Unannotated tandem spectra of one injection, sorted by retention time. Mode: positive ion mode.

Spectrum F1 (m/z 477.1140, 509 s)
122.9428 12
123.0453 15
151.0374 13
205.0502 18
273.0707 17
302.0415 65
303.0518 60
304.0544 24
307.0605 11
317.0656 100

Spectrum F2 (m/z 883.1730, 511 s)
123.0457 12
127.0375 10
139.0385 14
151.0395 14
153.0177 100
154.0190 11
271.0616 22
295.0616 16
409.0871 12
441.0808 10

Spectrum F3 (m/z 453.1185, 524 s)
111.0440 6
123.0430 7
139.0385 100
140.0416 13
163.0413 17
177.0489 7
179.0380 6
199.0167 7
375.1308 7
419.2450 7

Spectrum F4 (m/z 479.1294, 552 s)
69.0697 15
83.0894 12
139.0380 24
151.0751 21
153.0188 19
189.0571 22
201.0919 13
303.0458 100
327.0867 22
330.1162 10

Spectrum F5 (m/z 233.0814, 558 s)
102.0475 7
107.0867 7
115.0526 16
147.0455 12
148.0508 11
155.0597 15
173.0593 11
176.0466 28
191.0702 100
192.0751 16

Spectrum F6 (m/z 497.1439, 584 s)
119.0498 5
123.0405 5
133.0276 5
139.0382 100
140.0387 12
147.0437 4
175.0368 5
207.0660 11
209.0896 5
273.0779 5

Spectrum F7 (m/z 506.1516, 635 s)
123.0385 9
133.9681 10
255.8891 10
285.0947 9
301.0836 8
316.1060 12
335.0425 8
343.0985 30
344.1051 100
345.1049 20

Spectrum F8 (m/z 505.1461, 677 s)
163.0390 6
231.0307 7
309.0879 8
329.0680 11
343.0976 100
344.0962 18
345.0679 7
371.0952 12
447.1110 6
505.1475 6

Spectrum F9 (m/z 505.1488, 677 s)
211.0647 8
303.0462 7
317.1033 11
320.9896 6
343.0966 100
344.1039 15
345.1804 7
372.1158 7
374.9244 11
505.1477 9

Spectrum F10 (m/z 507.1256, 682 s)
177.1663 6
180.8275 7
208.0954 6
317.0819 37
343.1008 12
344.0972 7
345.0753 100
395.1260 6
491.2963 7
507.1246 9

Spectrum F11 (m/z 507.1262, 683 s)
153.0321 9
179.0948 12
221.0780 9
317.0812 32
336.0710 9
345.0757 100
345.1245 9
346.0796 15
348.0853 9
507.1263 21

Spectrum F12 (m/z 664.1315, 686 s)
164.0438 9
273.0365 9
359.0937 9
418.1005 8
487.4201 10
488.0959 100
489.1028 32
490.0996 15
490.2832 8
503.3301 10

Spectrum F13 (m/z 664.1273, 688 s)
172.0601 6
261.9563 6
294.0746 8
318.0756 6
327.0417 6
421.1242 6
470.0952 9
488.0988 100
489.1013 37
503.3372 9

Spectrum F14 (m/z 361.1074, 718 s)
185.0586 54
272.0816 30
291.1029 29
300.0777 44
301.0880 20
314.0916 36
343.0931 65
344.0987 55
346.0804 27
361.1053 100

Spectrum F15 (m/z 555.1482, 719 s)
249.0980 9
317.0794 71
318.0886 16
335.9861 8
349.1027 36
376.0772 9
376.1204 8
393.0983 100
394.1010 17
406.1034 15

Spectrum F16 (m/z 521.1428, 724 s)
135.0426 11
150.1411 9
151.0490 8
317.0785 100
318.0841 24
318.1384 8
320.0897 9
359.0920 50
360.1017 8
521.1450 11

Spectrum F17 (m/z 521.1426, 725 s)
82.0359 7
91.0524 5
132.9924 6
317.0798 100
319.0931 7
331.1031 9
359.0914 95
360.0891 20
361.0998 8
434.1036 6

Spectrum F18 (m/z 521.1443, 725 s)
191.0758 7
316.0670 13
317.0807 75
318.0839 31
331.0894 14
332.0919 10
359.0892 100
360.0941 19
377.4249 8
521.1511 16

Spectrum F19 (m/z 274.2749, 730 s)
57.0739 3
71.0914 7
177.0305 5
195.9111 5
215.0318 14
228.8908 3
274.2744 100

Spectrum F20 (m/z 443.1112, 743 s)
139.0390 12
147.0417 9
153.0149 13
155.0294 9
173.0950 9
279.0612 14
291.0650 100
292.0716 49
293.0766 15
443.1133 27

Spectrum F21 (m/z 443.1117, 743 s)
119.0508 10
123.0426 33
147.0435 15
153.0220 13
154.0221 8
235.0737 16
291.0654 100
292.0710 31
293.0740 11
443.1100 23

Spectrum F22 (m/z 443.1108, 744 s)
108.0493 7
235.0742 23
250.0716 6
263.0704 25
265.0807 8
278.0633 7
291.0653 100
292.0681 12
293.0830 12
443.1148 33

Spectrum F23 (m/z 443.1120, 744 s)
147.0414 12
153.0196 17
207.0783 7
234.0648 5
263.0661 14
279.0668 11
291.0644 100
292.0715 29
293.0817 10
443.1151 13

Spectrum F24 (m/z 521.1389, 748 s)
207.1380 9
302.0938 9
316.0720 8
317.0797 100
318.0828 11
319.0833 11
331.0943 17
359.0893 55
360.0964 35
452.0778 8

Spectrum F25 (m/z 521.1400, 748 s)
135.0446 11
261.0825 8
317.0078 9
317.0807 100
318.0873 17
331.0990 9
359.0908 77
360.0973 21
361.0949 10
521.1462 13

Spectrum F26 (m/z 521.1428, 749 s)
151.0406 7
234.1237 7
316.0768 7
317.0830 100
317.1771 6
318.0835 30
331.0985 10
332.1016 11
359.0901 86
360.0959 18

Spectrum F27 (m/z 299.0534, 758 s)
81.0705 14
116.0629 17
141.0672 20
168.0566 19
169.0645 36
183.0490 13
197.0587 25
198.0715 17
200.0457 27
299.0529 100

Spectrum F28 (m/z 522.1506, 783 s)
315.1033 8
333.1098 16
344.1012 18
345.1560 7
359.0914 31
359.1546 7
360.0980 100
361.1052 66
362.1116 28
363.1129 7

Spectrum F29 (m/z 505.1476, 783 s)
92.8825 10
143.0841 7
315.0995 7
332.2609 6
342.9973 5
343.0982 100
343.1309 9
343.1660 7
344.1004 44
345.1086 10

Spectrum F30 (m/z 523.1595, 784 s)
97.0277 7
315.1040 6
332.0969 6
333.1106 10
344.1006 11
346.0816 15
359.0880 17
360.0987 100
361.1031 47
362.1143 7

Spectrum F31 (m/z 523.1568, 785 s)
315.1074 8
319.0985 9
333.1119 14
343.0991 25
344.1008 13
346.0851 22
359.0888 10
360.0978 86
361.1042 100
362.1098 15

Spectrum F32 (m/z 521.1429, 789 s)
85.0254 10
147.0570 8
316.0696 8
316.1130 10
331.1001 9
343.0965 12
357.0737 9
359.0889 46
360.0983 100
361.1025 59

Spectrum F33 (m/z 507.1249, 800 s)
282.2582 6
317.0743 13
343.1020 6
344.0756 8
345.0746 100
346.0797 21
347.0815 17
348.3113 5
397.0619 6
491.2873 8

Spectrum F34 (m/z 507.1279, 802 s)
157.1044 5
301.0773 4
317.0807 56
329.0826 4
343.0964 4
344.1120 4
345.0768 100
346.0795 30
415.0762 4
507.1268 8

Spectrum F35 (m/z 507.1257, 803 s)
103.0553 7
317.0838 49
318.0845 30
329.0881 6
344.0994 6
345.0779 100
346.0746 23
419.2281 7
448.1658 10
507.1284 14

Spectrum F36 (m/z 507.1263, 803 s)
88.0751 4
184.9299 4
270.2611 6
317.0796 56
318.0890 9
336.2505 4
343.0972 4
345.0762 100
346.0774 20
347.0778 9

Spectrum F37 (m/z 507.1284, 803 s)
317.0802 68
318.0904 9
344.0983 5
344.9630 4
345.0340 5
345.0754 100
345.1130 8
346.0829 18
347.0862 5
347.1262 5

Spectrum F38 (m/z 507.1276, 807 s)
81.0694 3
287.9767 2
313.1265 2
317.0813 26
318.0853 9
319.0924 2
343.0938 3
345.0748 100
346.0761 16
347.0750 2

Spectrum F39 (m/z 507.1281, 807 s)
125.0604 2
156.0300 3
317.0814 46
318.0906 13
343.0983 3
345.0750 100
346.0783 28
347.0832 3
470.2708 3
507.1264 5

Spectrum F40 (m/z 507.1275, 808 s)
221.0809 2
261.9992 3
285.1204 2
317.0815 51
318.0845 8
343.0912 3
345.0773 100
346.0782 19
347.0964 3
507.1292 6

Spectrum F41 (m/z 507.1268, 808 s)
269.1010 2
317.0793 46
318.0800 8
345.0746 100
346.0821 15
347.0815 4
507.1279 3

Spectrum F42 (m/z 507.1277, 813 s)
317.0786 36
318.0829 9
319.0904 2
345.0751 100
345.8853 2
346.0794 17
347.0848 3
507.1297 4

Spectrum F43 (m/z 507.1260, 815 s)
317.0812 32
318.0845 6
345.0753 100
346.0797 20
347.0844 4
507.1237 2

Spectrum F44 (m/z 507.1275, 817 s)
317.0813 38
318.0826 8
345.0750 100
346.0789 16
347.0812 4
507.1289 5

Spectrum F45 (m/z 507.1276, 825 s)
317.0810 35
318.0843 9
345.0760 100
346.0784 20
347.0879 2
507.1314 5

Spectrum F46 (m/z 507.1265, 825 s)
317.0803 41
318.0820 7
345.0759 100
346.0792 24
347.0818 4
507.1310 3

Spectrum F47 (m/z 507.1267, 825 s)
317.0803 32
318.0840 6
345.0756 100
346.0793 22
347.0829 2
507.1293 3

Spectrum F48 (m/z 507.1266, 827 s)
317.0803 40
318.0840 10
345.0751 100
346.0793 20
347.0803 3
507.1277 3

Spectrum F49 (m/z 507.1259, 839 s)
87.0591 4
97.0270 6
316.0947 4
317.0801 47
343.1035 9
344.1098 5
345.0762 100
345.1118 4
346.0789 18
347.0816 7

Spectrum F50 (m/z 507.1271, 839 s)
193.9577 5
236.0658 4
317.0783 42
317.1286 4
318.0835 9
318.1068 4
344.1070 16
345.0768 100
345.1129 4
346.0822 18

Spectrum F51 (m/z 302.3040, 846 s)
57.0695 11
70.0646 19
88.0768 9
102.0910 9
106.0858 10
123.9522 9
188.9835 10
204.0415 11
239.9666 13
302.3025 100

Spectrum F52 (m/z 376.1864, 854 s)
91.0550 9
119.0484 9
177.0739 9
195.0833 8
213.0907 53
219.0328 8
287.1290 16
347.0509 7
347.0943 7
361.1631 100

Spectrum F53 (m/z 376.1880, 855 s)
107.0475 9
119.0484 33
157.0836 11
213.0885 59
214.0946 22
258.0989 10
259.0090 8
260.0912 8
282.0533 11
361.1640 100

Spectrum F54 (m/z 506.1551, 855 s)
85.0288 11
97.0270 11
301.0801 11
317.0791 20
327.1026 10
343.0976 68
344.1014 100
345.0750 58
345.1039 33
346.0750 22

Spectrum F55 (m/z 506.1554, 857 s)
125.0929 5
327.1070 4
339.1860 3
343.0959 60
344.1035 100
344.1920 4
345.0719 14
345.1104 13
345.1609 3
346.0830 5

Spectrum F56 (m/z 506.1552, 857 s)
182.0630 3
315.1057 5
317.0847 4
330.0896 4
343.0987 52
344.1030 100
345.0775 12
345.1061 18
346.0781 4
346.1138 4

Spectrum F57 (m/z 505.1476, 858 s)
179.8362 3
301.0850 7
302.0801 4
315.0981 3
317.0834 5
343.0960 100
344.1035 83
345.0776 8
345.1110 15
408.2796 3

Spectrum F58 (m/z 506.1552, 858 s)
145.0512 2
301.0858 3
318.0817 3
330.0904 6
331.0899 3
343.0967 73
344.1039 100
344.1624 4
345.0782 6
345.1049 18

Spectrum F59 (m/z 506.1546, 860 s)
301.0857 4
315.0995 4
327.0961 2
329.0761 4
330.0871 3
343.0961 54
344.1034 100
345.1078 15

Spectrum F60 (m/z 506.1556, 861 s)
300.0752 2
301.0871 4
315.1013 4
329.0753 2
330.0903 7
343.0956 73
344.1028 100
345.0740 2
345.1080 17
346.1093 5

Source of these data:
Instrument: Bruker Daltonics maXis series
Preparation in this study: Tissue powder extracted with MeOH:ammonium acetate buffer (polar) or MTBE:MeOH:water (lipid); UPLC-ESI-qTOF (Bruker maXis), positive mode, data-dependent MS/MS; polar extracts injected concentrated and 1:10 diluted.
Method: concentrated injection, positive mode
Run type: pooled QC
Title: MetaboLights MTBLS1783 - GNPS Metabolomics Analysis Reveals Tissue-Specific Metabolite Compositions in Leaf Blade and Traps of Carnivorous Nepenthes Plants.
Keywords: GNPS Metabolomics MetaboLights
